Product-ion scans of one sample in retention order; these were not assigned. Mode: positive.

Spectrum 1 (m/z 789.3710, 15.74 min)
strong (>30%): 601.3311 602.3210
medium (5-30%): 488.1560 573.3461
weak (<5%): 318.0651 431.3000 459.8911 556.2891 574.2911 583.4230 603.5610

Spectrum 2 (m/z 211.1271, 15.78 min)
strong (>30%): 169.0641 193.1171
medium (5-30%): 167.0421 168.1621 170.0180 194.0950
weak (<5%): 183.2151 184.0691 194.9181 205.0351 206.0631

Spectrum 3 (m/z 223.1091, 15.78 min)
strong (>30%): 167.0561 195.0291
medium (5-30%): 168.0501 185.0241 196.0291 205.1280 206.0901
weak (<5%): 194.0231 213.1270

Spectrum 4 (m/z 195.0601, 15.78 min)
strong (>30%): 167.0531
medium (5-30%): 184.9521 191.0920 192.0770
weak (<5%): 136.0650 137.9541 139.0760 165.9690 168.0481 169.0570 184.0721

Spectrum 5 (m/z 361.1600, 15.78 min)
strong (>30%): 214.0341 242.0281 343.1141
medium (5-30%): 214.9860 232.1291 243.0491 260.0911 342.1971 344.1150
weak (<5%): 229.1121 247.0870 261.1671 304.2250 314.1030 315.2780 317.1701 318.1770

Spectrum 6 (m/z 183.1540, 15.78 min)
strong (>30%): 138.1241 155.1431
medium (5-30%): 70.0041 139.1341 156.0000
weak (<5%): 86.0390

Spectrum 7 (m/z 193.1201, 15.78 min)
strong (>30%): 105.0770 107.0870 175.1801
medium (5-30%): 70.0711 87.0780 119.1131 133.1501 136.0681 138.0700 151.0200 152.0801 164.1040 165.1761 166.1431 189.1190
weak (<5%): 79.9840 81.0581 123.0791 124.0520 135.1391 137.0531 150.0070

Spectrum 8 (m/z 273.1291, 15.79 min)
strong (>30%): 188.0411 205.0781 217.0981
medium (5-30%): 206.0820 231.1501 255.1301
weak (<5%): 160.0271 162.0821 189.0241 218.0501 256.1130

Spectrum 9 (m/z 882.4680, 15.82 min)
strong (>30%): 769.3460 854.4301
medium (5-30%): 571.2990 599.2930 601.2960 712.3790 713.4500 770.3420 855.4330
weak (<5%): 452.2290 488.2090 573.2800 600.2551 672.3271 864.4041

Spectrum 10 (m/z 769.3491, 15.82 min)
strong (>30%): 571.2541 572.2631 599.2541 712.3491 713.3600
medium (5-30%): 282.2281 452.1831 453.1880 460.2720 461.3251 469.2660 488.2211 559.2261 560.3021 600.3101 656.2870 657.2861 672.3390 684.3420 685.3770 696.2811 741.3630 742.3580 751.3571 752.3210
weak (<5%): 347.2681 395.1691 489.2461 555.2311 583.2001 601.3240 654.3940 673.3880 694.3541 697.2841 714.3171

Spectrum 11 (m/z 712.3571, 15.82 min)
strong (>30%): 571.3011 599.2420
medium (5-30%): 452.2050 572.2621 600.2740 684.3561
weak (<5%): 318.0881 403.2421 431.1381 598.6121 685.3461 694.3050

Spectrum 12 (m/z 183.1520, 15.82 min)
strong (>30%): 138.1311 155.1701
medium (5-30%): 69.9841 127.0901 139.1351 156.1511

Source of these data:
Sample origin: Trichophyton erinacei
Instrument: Orbitrap Fusion
Material: culture broth extract
Extract: HP-20 resin, acetone eluate
Strain: IMI 101051
Medium: Sabouraud dextrose broth
Study: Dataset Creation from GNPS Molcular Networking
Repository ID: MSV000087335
